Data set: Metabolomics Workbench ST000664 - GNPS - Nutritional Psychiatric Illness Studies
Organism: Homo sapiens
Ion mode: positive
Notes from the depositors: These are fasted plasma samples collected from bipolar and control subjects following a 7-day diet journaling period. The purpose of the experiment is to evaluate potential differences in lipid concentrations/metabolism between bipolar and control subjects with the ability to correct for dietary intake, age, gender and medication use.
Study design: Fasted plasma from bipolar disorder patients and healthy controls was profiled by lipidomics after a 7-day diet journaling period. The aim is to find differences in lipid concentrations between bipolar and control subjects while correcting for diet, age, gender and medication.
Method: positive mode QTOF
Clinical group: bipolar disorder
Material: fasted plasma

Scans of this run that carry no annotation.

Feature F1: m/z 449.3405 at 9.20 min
59.0619 | 100%
134.9791 | 2%
195.0324 | 11%
253.0890 | 6%
255.0996 | 6%
368.3504 | 5%
449.3388 | 94%

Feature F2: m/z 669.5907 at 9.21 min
59.0623 | 10%
195.0373 | 2%
279.0943 | 2%
369.3642 | 2%
634.5964 | 1%
651.6770 | 7%
652.6202 | 11%
669.5917 | 100%

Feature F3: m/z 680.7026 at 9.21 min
59.0625 | 14%
161.1380 | 2%
277.2147 | 2%
367.3358 | 15%
369.3499 | 22%
370.3539 | 3%
439.2034 | 3%
495.2661 | 14%
551.3233 | 9%
551.3436 | 5%
565.5599 | 2%
603.0378 | 2%
607.3920 | 22%
621.0352 | 5%
622.6569 | 2%
644.6603 | 3%
645.5656 | 9%
645.6533 | 2%
662.6710 | 8%
663.4556 | 68%
663.4979 | 2%
680.7011 | 100%

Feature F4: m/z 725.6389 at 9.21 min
59.0620 | 20%
195.0355 | 1%
542.4935 | 4%
666.4797 | 7%
725.6369 | 100%

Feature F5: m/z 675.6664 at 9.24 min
360.3526 | 33%
640.6278 | 100%
658.6351 | 3%
675.6646 | 10%

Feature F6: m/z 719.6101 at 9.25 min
59.0628 | 16%
60.0629 | 1%
184.0725 | 3%
281.2858 | 2%
631.4431 | 1%
640.6309 | 6%
640.6552 | 1%
641.6313 | 3%
642.6498 | 1%
684.6530 | 2%
719.6078 | 100%

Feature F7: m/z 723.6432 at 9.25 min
59.0626 | 21%
369.3419 | 2%
369.3657 | 2%
370.3700 | 1%
522.4617 | 2%
529.2648 | 2%
608.5667 | 12%
664.6632 | 2%
678.6670 | 1%
705.6022 | 1%
706.5029 | 7%
723.6388 | 100%

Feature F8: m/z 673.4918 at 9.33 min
358.3416 | 16%
369.3578 | 2%
638.6141 | 100%
656.6097 | 6%
673.4962 | 6%

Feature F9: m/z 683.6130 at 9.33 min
205.2028 | 2%
259.2434 | 3%
367.3367 | 9%
368.3368 | 16%
369.3525 | 60%
370.3546 | 100%
648.5761 | 25%
666.5935 | 8%
681.4935 | 2%

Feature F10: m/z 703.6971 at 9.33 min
184.0729 | 14%
335.2220 | 1%
343.2593 | 1%
344.2583 | 1%
509.3080 | 2%
615.4813 | 1%
640.6279 | 1%
685.5684 | 1%
685.6096 | 1%
701.4607 | 1%
703.6935 | 100%

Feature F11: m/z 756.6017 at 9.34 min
184.0732 | 2%
337.2441 | 18%
355.2563 | 3%
397.2920 | 2%
397.3106 | 1%
636.5496 | 1%
696.5872 | 30%
696.6436 | 1%
697.5914 | 1%
714.6022 | 2%
756.6091 | 100%

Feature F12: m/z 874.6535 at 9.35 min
217.0185 | 52%
680.6221 | 100%
874.6484 | 92%

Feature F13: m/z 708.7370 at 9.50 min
59.0623 | 11%
161.1260 | 2%
233.2401 | 2%
243.2125 | 4%
295.2229 | 5%
305.2498 | 3%
361.3517 | 2%
367.3349 | 3%
369.3509 | 47%
409.3371 | 2%
411.3590 | 2%
439.2114 | 2%
593.5630 | 9%
605.0675 | 4%
663.5710 | 6%
673.5516 | 1%
673.5812 | 12%
673.6051 | 5%
691.5820 | 2%
691.6136 | 2%
691.6479 | 4%
708.7316 | 100%

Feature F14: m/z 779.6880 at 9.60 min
59.0624 | 10%
221.0491 | 3%
222.0468 | 3%
237.0410 | 2%
238.0437 | 1%
265.2632 | 1%
462.3047 | 1%
473.3393 | 2%
474.3288 | 6%
489.3377 | 1%
491.3381 | 2%
492.3206 | 1%
492.3387 | 2%
714.5941 | 1%
726.6270 | 2%
743.4638 | 5%
744.6226 | 31%
761.6470 | 1%
761.7452 | 2%
762.6381 | 7%
777.1513 | 3%
779.6800 | 100%

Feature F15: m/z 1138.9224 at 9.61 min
151.0749 | 1%
265.2512 | 3%
283.2645 | 1%
331.2696 | 1%
369.2423 | 2%
377.2591 | 2%
387.2475 | 2%
405.2512 | 3%
417.3717 | 3%
423.2743 | 7%
482.3879 | 1%
529.5067 | 1%
539.3796 | 1%
557.3735 | 5%
705.5276 | 31%
705.5883 | 2%
798.7232 | 2%
956.6489 | 2%
1080.9237 | 5%
1135.2841 | 1%
1138.9232 | 100%

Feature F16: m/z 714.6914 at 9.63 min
59.0632 | 77%
237.0760 | 16%
369.3671 | 20%
440.3503 | 22%
440.3725 | 15%
441.3186 | 37%
441.3860 | 59%
520.4362 | 24%
551.5012 | 41%
679.6338 | 100%
679.6598 | 27%

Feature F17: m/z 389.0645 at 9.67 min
116.9679 | 28%
134.9785 | 4%
195.0363 | 100%
371.0557 | 20%
389.0672 | 8%

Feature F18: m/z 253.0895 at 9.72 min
59.0629 | 44%
88.9377 | 2%
116.9684 | 65%
134.9785 | 6%
152.9884 | 3%
195.0361 | 100%
253.0906 | 11%

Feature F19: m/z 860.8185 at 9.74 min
313.2746 | 3%
549.4877 | 100%
551.5054 | 2%
575.5024 | 5%
577.5185 | 17%
587.4661 | 4%
601.5177 | 2%
843.7051 | 20%

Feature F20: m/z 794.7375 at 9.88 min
493.4236 | 21%
494.4279 | 51%
495.4315 | 56%
496.4434 | 21%
497.4459 | 19%
519.4396 | 14%
520.4433 | 48%
521.4502 | 77%
522.4601 | 94%
523.4626 | 100%
547.4709 | 16%
548.4744 | 63%
549.4789 | 88%
550.4906 | 47%
551.4949 | 57%
575.5013 | 6%
576.5072 | 29%
577.5083 | 48%
579.5238 | 4%
605.5440 | 6%
777.6882 | 12%
792.1711 | 3%

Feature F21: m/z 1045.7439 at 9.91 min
116.9683 | 5%
195.0356 | 88%
823.6827 | 3%
924.7290 | 3%
985.6646 | 2%
1045.7350 | 100%

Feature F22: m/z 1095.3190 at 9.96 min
59.0610 | 5%
184.0698 | 2%
195.0371 | 18%
818.7487 | 2%
823.6780 | 4%
824.6967 | 2%
849.6973 | 3%
859.1890 | 2%
899.7043 | 2%
900.7144 | 17%
900.7905 | 2%
901.7252 | 20%
924.7535 | 1%
925.7065 | 1%
925.7409 | 1%
999.7998 | 3%
1010.6662 | 1%
1029.8379 | 7%
1059.8870 | 3%
1076.9619 | 1%
1077.9023 | 3%
1095.3126 | 100%

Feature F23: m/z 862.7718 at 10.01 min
313.2715 | 4%
549.4896 | 8%
551.5029 | 100%
575.5049 | 6%
577.5204 | 10%
579.5367 | 2%
589.4858 | 7%
603.5313 | 3%
845.7250 | 19%

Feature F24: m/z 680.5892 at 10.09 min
243.2079 | 2%
295.2283 | 6%
369.3516 | 100%
551.3276 | 3%
607.3991 | 3%
663.4525 | 11%
663.5753 | 20%

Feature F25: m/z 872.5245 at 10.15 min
313.2740 | 9%
549.4838 | 37%
550.4915 | 81%
551.4941 | 72%
571.4692 | 9%
572.4750 | 25%
573.4841 | 47%
574.4902 | 38%
575.5003 | 72%
576.5067 | 64%
577.5099 | 76%
578.5217 | 24%
579.5226 | 22%
597.4863 | 16%
598.4902 | 55%
599.4960 | 78%
600.5059 | 36%
601.5090 | 44%
603.5320 | 15%
837.7234 | 14%
854.7332 | 10%
855.7366 | 100%

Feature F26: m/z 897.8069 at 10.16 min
339.2906 | 9%
549.4890 | 9%
550.4924 | 14%
573.4880 | 9%
574.4919 | 15%
575.5048 | 38%
576.5079 | 64%
597.4895 | 39%
598.4922 | 73%
599.5049 | 45%
600.5073 | 82%
601.5204 | 41%
602.5232 | 74%
603.5354 | 9%
604.5386 | 17%
623.5041 | 10%
624.5077 | 24%
625.5201 | 13%
626.5229 | 30%
862.7382 | 14%
880.7480 | 100%
894.8903 | 7%

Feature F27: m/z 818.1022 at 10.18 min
184.0739 | 80%
252.2863 | 15%
261.2268 | 12%
518.5195 | 38%
519.4429 | 22%
521.4570 | 16%
523.4833 | 64%
545.4484 | 100%
547.4824 | 34%
549.5089 | 17%
551.5023 | 61%
573.4839 | 35%
575.4990 | 17%
575.5227 | 35%
759.5586 | 46%
759.6131 | 27%
760.5756 | 80%
760.6072 | 20%
782.6693 | 13%
782.7206 | 34%
800.7701 | 27%
800.7980 | 60%

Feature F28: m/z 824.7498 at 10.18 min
522.4617 | 3%
523.4632 | 8%
524.4656 | 10%
525.4735 | 8%
526.4805 | 4%
527.4795 | 2%
548.4724 | 2%
549.4788 | 10%
550.4840 | 14%
551.4886 | 17%
552.4970 | 10%
553.4999 | 7%
576.5037 | 2%
577.5039 | 5%
578.5135 | 7%
579.5198 | 8%
580.5297 | 3%
581.5341 | 2%
605.5304 | 1%
606.5342 | 1%
807.7200 | 1%
824.7515 | 100%

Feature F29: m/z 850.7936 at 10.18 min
547.4673 | 3%
548.4741 | 18%
549.4803 | 43%
550.4866 | 71%
551.4915 | 87%
552.4979 | 61%
553.5003 | 37%
574.4907 | 14%
575.4949 | 40%
576.4990 | 79%
577.5063 | 100%
578.5120 | 87%
579.5168 | 57%
602.5245 | 5%
603.5240 | 15%
604.5294 | 23%
605.5331 | 22%
607.5491 | 4%
815.6714 | 6%
815.7304 | 4%
826.7060 | 9%
833.7417 | 26%

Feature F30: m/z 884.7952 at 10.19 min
261.2220 | 6%
264.2695 | 5%
339.2907 | 4%
561.4850 | 11%
563.5016 | 7%
573.4894 | 5%
575.5033 | 9%
585.4878 | 59%
587.5040 | 100%
589.5188 | 76%
597.4863 | 17%
599.5040 | 87%
601.5179 | 16%
603.5325 | 14%
610.5953 | 4%
611.5018 | 6%
612.6094 | 4%
613.5176 | 10%
625.5182 | 9%
849.7307 | 10%
866.8316 | 42%
867.7431 | 64%
